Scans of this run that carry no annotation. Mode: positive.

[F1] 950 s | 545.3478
93.1177:3 119.9207:3 124.9285:3 139.9398:4 182.9565:3 184.0730:100 185.0767:19 192.1991:3 240.8605:3 428.6757:4 463.4059:3 498.9327:3

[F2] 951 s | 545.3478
183.9554:100 185.0485:26 313.1924:6 314.1711:6 318.3218:5 371.3832:3 427.2162:3 485.2277:10 487.5565:3 489.2202:6 510.4639:4 513.5289:3 526.3683:38 527.4266:65 528.2858:7

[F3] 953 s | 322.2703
123.0464:3 149.1338:3 179.1033:4 191.0979:4 196.2047:4 198.1909:20 219.1081:3 224.0624:5 235.2206:5 236.2468:4 250.2580:4 262.2068:7 264.1112:4 265.1285:4 266.1760:5 269.3019:7 276.3032:3 286.3210:5 287.3200:18 290.3355:4 304.3155:77 305.2949:100

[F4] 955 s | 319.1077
263.0464:100 319.1089:67

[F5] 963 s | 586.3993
387.3336:3 431.3288:18 473.4320:3 487.2873:100 488.2849:7 501.1591:3 512.3988:5 523.0077:4 525.3834:7 526.3174:71 527.2883:9 530.3412:4 531.2878:4 543.5523:4 544.3192:8 545.2693:10 550.5757:3 551.4155:5 563.3284:3 567.8519:8 568.5664:24 569.4692:24

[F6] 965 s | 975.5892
263.0100:8 264.0301:4 319.0850:12 320.1010:10 375.1837:50 376.1939:55 377.2032:20 431.2605:34 432.2685:45 433.2592:17 487.3370:62 488.3483:100 489.3460:56

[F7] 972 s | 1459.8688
531.1415:13 532.3232:30 773.5389:18 850.4136:14 951.5671:18 952.5021:26 973.7207:50 1051.5543:31 1116.5670:84 1121.5262:100 1175.6471:7 1349.4229:18 1363.5133:26 1397.7655:20 1401.7915:54 1422.5714:32

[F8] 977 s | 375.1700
263.0464:45 319.1088:100 375.1716:59

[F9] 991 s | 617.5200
249.1600:11 291.2350:12 320.2786:100 348.3069:8 491.3850:16 497.3027:8 517.5100:8 519.3990:16 520.4236:16 532.1329:26 535.0114:7 544.0118:14 557.3380:21 558.5916:14 559.5211:29 573.3118:17 581.3265:10 582.5151:10 589.3907:10 599.4500:59 600.4578:59 601.5062:12

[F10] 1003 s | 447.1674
141.0020:4 159.0512:5 176.9596:5 193.0971:2 215.1282:11 223.0800:11 241.0644:6 243.1202:4 258.9694:15 271.1587:16 279.1293:23 289.1396:5 307.2444:3 335.1237:93 391.1041:100 429.3355:8 430.4587:2 431.1817:6

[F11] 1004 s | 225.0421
82.9938:4 105.0035:6 111.0528:8 123.0899:7 137.0833:4 141.1246:6 151.1968:9 153.0675:4 155.0955:5 165.1313:11 166.2144:4 168.1373:5 179.2042:10 183.1497:10 184.0821:6 189.1584:14 197.1218:11 206.0441:7 207.1208:100 208.1634:21 209.0163:97 211.1292:10

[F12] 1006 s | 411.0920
149.1192:5 216.9781:34 298.2267:5 323.2985:11 326.8415:7 329.0958:5 339.3343:10 351.3043:18 352.3842:8 353.3734:6 354.3260:100 355.3619:37 365.4507:7 369.1790:8 375.4121:12 379.3524:6 392.3244:64 393.3406:84 394.3999:48 395.4039:40 396.4819:13 402.7516:32

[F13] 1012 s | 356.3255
128.9536:57 179.0120:33 268.9956:58 287.0062:100

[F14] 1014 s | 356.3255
173.0363:6 217.1062:10 244.0746:7 245.1076:16 247.2483:9 261.3132:6 265.1420:10 266.9747:8 269.1932:30 287.1060:6 297.0437:18 298.3227:36 299.1910:8 301.3024:33 315.0573:10 321.2893:38 322.2077:13 325.2236:8 330.1022:9 339.3267:100 340.3409:20 341.0435:11

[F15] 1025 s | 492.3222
195.0347:4 379.4074:7 380.4345:7 407.1279:3 430.5079:2 432.1140:4 433.1115:4 435.4478:2 436.5192:3 447.4338:9 474.4065:23 475.3732:100 484.1605:5

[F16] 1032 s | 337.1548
95.0851:32 97.1016:11 109.1011:27 121.1018:19 123.1163:35 125.0956:14 135.0797:23 137.0959:13 139.1114:15 149.1325:17 151.1109:14 151.1488:12 204.1090:10 221.1163:14 223.2414:10 250.0715:11 272.0379:12 279.1528:11 279.2335:10 291.2666:13 301.2542:18 337.1543:100

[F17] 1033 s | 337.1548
95.1100:3 127.0393:3 137.0590:4 161.1104:3 163.1355:3 179.1441:3 187.1096:3 205.2111:4 235.1531:3 253.0691:3 259.1826:3 261.2473:3 263.2845:6 265.2664:8 277.2711:10 279.2757:3 291.3221:7 295.2274:7 301.2079:10 309.2799:4 319.2571:100 320.1852:9

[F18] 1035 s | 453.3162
259.1115:26 321.2208:8 333.2559:6 353.3878:6 363.3066:7 365.3986:7 368.1870:8 371.1504:7 379.1057:8 381.2954:29 382.3129:10 393.1767:31 395.2737:14 396.2278:6 397.3303:6 405.3811:6 409.1086:11 411.1273:11 417.4666:12 418.3512:9 435.3335:100 436.3850:74

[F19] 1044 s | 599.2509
175.0158:2 181.0259:4 184.0731:15 227.0464:4 257.0572:3 283.1091:10 313.1195:49 369.1820:17 487.1270:17 543.1899:100 599.2524:34

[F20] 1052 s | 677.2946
220.1483:9 289.2172:7 471.2042:31 472.1776:7 506.9319:8 510.1970:7 537.3223:9 565.2053:14 573.4715:7 574.3265:7 592.3455:26 617.4321:7 619.4045:14 620.3149:12 621.2858:100 622.3910:18 633.2583:9 649.1011:7 658.9663:26 659.6745:34 660.5028:19 668.5481:8

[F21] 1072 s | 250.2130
100.0726:6 123.1312:14 135.1206:8 138.0735:12 152.0107:10 153.0289:5 165.0491:7 173.1412:5 175.1263:13 176.2016:10 177.1482:7 180.1636:10 190.0815:12 193.0459:25 194.1698:10 204.1667:10 205.1154:17 208.2125:8 215.2530:22 231.2122:36 232.2388:70 233.2266:100

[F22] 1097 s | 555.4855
177.1736:2 243.1297:20 261.1772:27 278.1716:100 495.4012:2 497.3524:2 537.4169:5 538.4569:7 547.0375:3

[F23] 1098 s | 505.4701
163.2069:5 228.2310:4 243.1909:18 261.2875:23 278.2699:100 278.9785:4 363.3894:9 364.3371:97 391.4304:2 417.4095:5 423.2880:6 424.2567:5 443.3676:4 445.2940:3 447.3151:7 449.3908:6 461.3291:3 462.4684:2 469.3500:4 473.5045:3 487.4424:39 488.3896:58

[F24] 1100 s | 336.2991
123.0533:5 196.1294:6 198.1504:9 200.0714:8 227.1693:8 232.1392:6 242.0452:8 249.2546:8 261.0738:8 275.1965:5 276.2886:10 277.2497:9 278.2321:7 280.0934:21 292.2773:9 294.2442:29 301.2436:17 308.2006:7 318.3107:100 319.2917:79 320.2101:6 334.2183:5

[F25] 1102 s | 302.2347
164.1069:5 201.2221:9 243.2891:7 257.2271:9 267.1503:24 274.3253:3 275.2373:4 284.3336:17 285.2766:100

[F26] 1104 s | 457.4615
228.2107:54 229.1816:100 230.1779:55

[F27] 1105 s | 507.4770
128.9541:5 165.1277:5 166.0885:79 176.8200:4 228.2315:7 279.7004:100 280.2024:34 299.1639:8 334.2094:6 348.8981:4 360.2151:4 362.9211:5 413.3127:4 422.1615:9

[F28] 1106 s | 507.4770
228.2271:9 278.1855:14 280.2438:29 281.1375:17 336.2340:9 349.2990:7 368.3192:11 394.2975:31 419.6528:14 422.3716:18 431.4024:41 433.2831:8 447.3634:41 448.4817:7 449.3340:18 463.4543:7 465.5215:8 471.3577:20 489.3419:100 490.3155:69 491.0976:8 499.0094:9

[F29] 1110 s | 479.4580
228.2514:4 235.2395:6 250.2183:47 251.2163:97 252.2205:100 273.0893:6 319.1812:2 340.2369:6 341.1111:2 367.2697:4 391.3179:3 417.4298:3 419.3954:8 420.3325:6 421.4012:3 423.3377:2 443.4862:2 461.3593:22 462.4630:11 479.4640:35

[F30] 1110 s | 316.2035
105.0688:65 106.0731:42 117.0696:100 118.0727:83 231.1009:96 298.1307:44

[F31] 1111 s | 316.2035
117.0563:29 118.1000:13 135.9847:4 185.1800:4 187.1130:7 188.1067:4 193.1234:6 212.1502:4 238.0443:11 244.0312:4 255.8940:20 257.2831:11 259.2259:10 270.2264:10 271.1204:6 272.3342:4 275.1069:8 280.3370:26 281.1926:4 290.2054:7 298.1315:100 299.2669:51

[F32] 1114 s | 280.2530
123.0572:3 124.0554:3 138.0816:2 152.0872:2 156.0771:2 157.1013:2 163.1116:3 164.1048:4 165.0982:3 170.1065:2 178.0988:3 179.1332:3 184.1620:3 198.1370:2 223.2196:3 224.2358:3 243.2000:3 244.2154:16 245.2213:38 262.2362:43 263.2177:100

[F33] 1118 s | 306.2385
109.0797:5 121.1041:5 165.1174:7 168.1027:6 180.1527:6 182.1795:8 193.2445:9 208.1300:6 210.0969:8 224.2271:6 228.1133:8 236.2645:8 246.2021:16 249.0749:5 250.0711:14 260.0886:8 264.1723:19 271.2101:33 278.1321:7 288.2959:32 289.2080:100 290.0204:9

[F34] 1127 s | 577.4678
239.1598:3 265.2811:4 290.1374:8 321.3981:4 322.0454:17 349.3344:10 350.2122:94 351.2412:10 437.9898:5 438.9674:4 488.2556:4 498.9955:3 515.6289:6 517.4457:100 518.4903:31 519.4531:19 535.2552:8 547.5034:3 558.2596:3 559.4050:25 560.4342:40 568.7458:4

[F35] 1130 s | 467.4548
228.2044:46 240.2040:100 241.0180:3 353.1712:63 353.9636:21 362.0532:6 363.1358:5 407.3535:8 421.3121:3 431.4692:5 435.4459:2 437.4395:2 449.3594:14 450.4355:8 458.8972:3

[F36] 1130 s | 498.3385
104.1067:57 105.1099:18 106.1104:2 184.0730:100 185.0767:40 186.0775:33 480.3346:22 498.3445:85

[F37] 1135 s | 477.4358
106.0442:4 124.9989:7 144.1867:4 149.8865:4 163.0147:15 220.0197:4 239.8387:4 250.2138:100 312.1328:4 419.2551:54 454.5071:4

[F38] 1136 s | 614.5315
140.0534:5 363.2762:3 460.4604:12 475.4391:29 501.5270:11 502.4456:100 542.4973:2 599.5289:3

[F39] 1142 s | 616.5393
140.0399:4 364.2610:2 460.4890:3 461.5169:9 462.4639:3 475.4391:8 476.4449:27 477.4484:13 501.4578:2 502.4778:29 503.4646:100 504.4342:45 600.5613:3

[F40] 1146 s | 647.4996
194.1282:12 206.1010:4 220.1045:16 233.1390:15 250.0613:15 280.1522:17 318.2524:37 319.3459:5 320.2723:37 333.2605:4 334.3396:8 350.2628:100 352.3664:11 379.4085:9 393.3290:11 430.3254:3 476.4592:5 477.3893:6 491.4884:4 547.5711:20 589.4934:3 629.5374:7

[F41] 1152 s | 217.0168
95.1262:10 114.0233:7 121.0812:13 129.0197:11 133.0180:51 135.1075:15 144.8176:5 146.0256:9 147.1282:65 149.1934:10 155.0784:54 157.0107:100 158.0042:10 160.1858:8 161.0717:53 173.1441:77 174.0908:8 175.1296:36 175.8900:19 189.2112:26 199.0375:84 200.2000:6

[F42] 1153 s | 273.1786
97.0182:7 135.0656:6 145.0957:6 149.1017:12 157.0515:8 163.1431:11 165.0668:8 181.1910:7 189.1958:16 191.1922:6 199.2016:8 201.1579:12 203.1794:26 213.2220:11 217.0739:47 231.2162:14 237.1306:9 243.2128:9 245.1373:14 254.2856:7 255.1744:100 256.1407:12

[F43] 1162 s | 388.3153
111.9217:33 129.9324:11 130.9930:4 133.0857:10 146.9632:5 241.8492:4 300.2291:38 340.1684:10 388.3188:100

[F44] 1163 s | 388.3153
162.9968:3 235.2375:4 241.0212:3 267.3237:6 272.2044:3 276.2084:4 292.0787:4 300.3145:8 303.1664:4 304.2924:5 311.3133:4 315.2471:3 327.2903:4 328.1913:12 331.1192:3 332.2710:15 342.3545:3 343.3163:3 346.2133:5 347.2481:4 370.2126:25 371.3220:100

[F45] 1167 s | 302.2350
187.1501:4 201.1731:5 218.2325:6 243.2766:4 257.3207:5 267.2370:26 284.3240:13 285.2545:100

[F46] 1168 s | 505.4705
174.0887:14 261.2399:7 278.2166:21 363.3623:9 364.3537:57 391.3631:8 420.2015:7 423.3583:10 424.5155:10 443.5334:6 445.2402:24 446.2894:41 447.4172:28 449.3731:6 458.4989:6 462.3526:7 464.1862:6 469.4207:8 487.4045:85 488.3820:100 489.3221:8 496.2753:11

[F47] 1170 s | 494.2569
104.1190:8 184.1452:4 217.0294:12 243.0182:4 267.2383:21 300.3392:49 320.3599:4 380.2639:4 409.1134:11 420.7917:5 434.3287:20 435.2438:16 436.2861:12 437.3448:8 439.2328:5 441.4969:5 458.3442:15 464.3345:5 465.3678:4 475.3604:15 476.4069:87 477.3488:100

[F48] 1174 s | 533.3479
261.2332:10 279.2102:18 329.3591:9 375.3223:11 392.4311:26 413.2681:11 421.3111:12 445.4122:19 448.3889:9 451.2007:23 457.4067:10 473.3617:38 475.3659:15 477.3596:18 487.1868:31 488.4658:13 489.4207:17 497.4157:12 498.5177:9 515.3795:100 516.4550:50 525.0372:68

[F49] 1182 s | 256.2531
114.0357:2 124.0665:2 128.0423:3 129.0387:2 142.0768:2 150.0897:4 156.0920:2 164.1048:3 171.1320:3 185.1501:3 196.1689:2 199.1753:2 219.1740:3 220.1977:60 221.1688:8 237.2947:5 238.2134:100 239.1927:17

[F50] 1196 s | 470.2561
216.9691:100 276.2206:9 277.1252:3 410.3372:5 411.3068:2 412.3568:2 451.4352:3 452.3890:10 453.4449:5 462.0190:3

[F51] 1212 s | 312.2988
135.0173:5 135.9276:6 151.1111:2 152.1021:3 162.1310:4 172.0136:3 185.9725:5 200.0692:3 228.2054:4 239.2712:2 242.1137:4 252.2848:3 253.2706:3 266.1294:3 267.2097:5 270.1826:3 276.2515:8 277.2411:4 284.2843:100 285.3214:3 294.2154:35 295.2336:13

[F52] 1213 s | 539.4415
412.2188:72 412.9910:100 479.4716:5 481.5189:3 521.5668:7 522.4111:7

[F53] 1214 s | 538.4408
184.0484:5 256.2202:2 284.9934:2 310.1371:2 339.3457:3 411.9659:100 478.4936:2 480.4233:2 483.2540:2 505.1703:4 520.5276:14 521.2769:13

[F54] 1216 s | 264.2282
108.9884:10 121.0025:7 123.0830:10 135.0983:15 137.0996:10 147.1279:6 149.0757:15 151.0667:7 161.1246:8 163.0928:13 164.1524:7 165.0822:13 175.1395:16 179.1990:8 180.1417:5 189.1521:11 194.1477:7 208.1161:10 222.2519:6 245.1753:100 246.1958:49 247.1707:7

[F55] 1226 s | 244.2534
69.0466:9 88.0308:100 89.0259:44 102.0470:74 103.0799:43 111.1130:6 116.0550:40 117.0575:31 130.0872:17 131.1152:16 136.1199:7 145.1650:15 150.0438:6 158.1267:7 159.1299:20 172.1777:10 173.1423:26 187.2350:22 201.1588:11 206.1450:12 224.1671:18 241.2327:6

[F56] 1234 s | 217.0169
94.9634:5 107.0804:3 109.1201:9 111.0603:13 115.0281:3 119.0502:8 128.9784:14 133.0542:14 135.0247:13 147.1555:19 149.1441:8 154.9789:80 157.0282:93 157.8775:3 161.1177:15 173.0800:60 175.0954:35 176.0071:15 184.9797:2 189.1079:12 199.0705:100 200.0906:4

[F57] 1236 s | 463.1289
105.0447:28 128.9537:100 156.1263:30 214.7939:34 273.9896:32 405.3255:44 445.3681:47

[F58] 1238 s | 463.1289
192.9959:7 221.1159:5 255.1060:10 263.1583:5 297.2076:7 305.1554:6 313.3779:6 333.2231:11 375.3578:7 389.2366:13 401.4474:6 402.3672:5 403.3682:25 404.4379:11 405.3911:14 417.3003:5 419.3865:9 420.3655:8 427.3312:11 444.3756:17 445.3734:100 446.2905:37

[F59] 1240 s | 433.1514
159.0126:2 215.0651:9 222.9981:7 244.9557:8 271.1611:8 279.0495:26 321.0146:24 335.1303:67 377.0884:100 416.3638:4

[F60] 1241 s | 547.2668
221.1766:7 271.2562:8 293.2391:16 306.2510:6 318.3003:7 445.6731:7 459.5186:17 462.1287:6 465.4664:8 484.4841:6 487.4363:16 488.5106:7 489.5029:22 490.3629:14 491.3062:96 502.7603:6 503.4780:10 505.5341:7 512.5935:6 528.7401:13 529.4899:100 530.5257:49

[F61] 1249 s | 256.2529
109.1275:3 110.1138:3 115.1159:3 123.1159:3 124.0311:3 128.1067:3 129.0163:4 136.1163:3 138.1011:3 143.0902:3 149.0964:3 150.0642:6 157.0579:3 164.1057:5 171.1308:5 185.1464:3 201.1721:3 219.1581:9 220.2029:59 221.1978:52 238.2002:100 239.1904:97

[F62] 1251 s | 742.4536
409.0698:18 433.2496:28 463.2741:15 488.5220:25 489.3021:29 496.3906:13 502.3901:14 507.4800:18 657.1490:36 660.5389:23 661.4942:27 666.3799:17 680.3341:13 681.5046:12 683.4938:49 684.2969:20 686.9052:14 698.7795:26 699.6000:13 724.5482:100 725.4968:66 726.7468:18

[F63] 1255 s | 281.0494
95.0643:3 123.1500:2 135.1563:2 137.1017:3 149.1692:2 151.1021:3 156.1187:3 163.1850:2 165.1295:3 170.1527:3 179.1447:4 184.1768:4 221.1529:4 245.2580:37 246.2333:17 262.3130:5 263.2543:100 264.2405:32

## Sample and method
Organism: Homo sapiens
Instrument: LTQ Orbitrap Velos
Preparation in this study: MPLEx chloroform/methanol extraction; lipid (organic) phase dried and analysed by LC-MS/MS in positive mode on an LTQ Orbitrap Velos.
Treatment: MERS-CoV expressing RFP infection
Time: 7 hours
Material: Calu-3 2B4 cells
Method: lipidomics, positive mode
Dataset: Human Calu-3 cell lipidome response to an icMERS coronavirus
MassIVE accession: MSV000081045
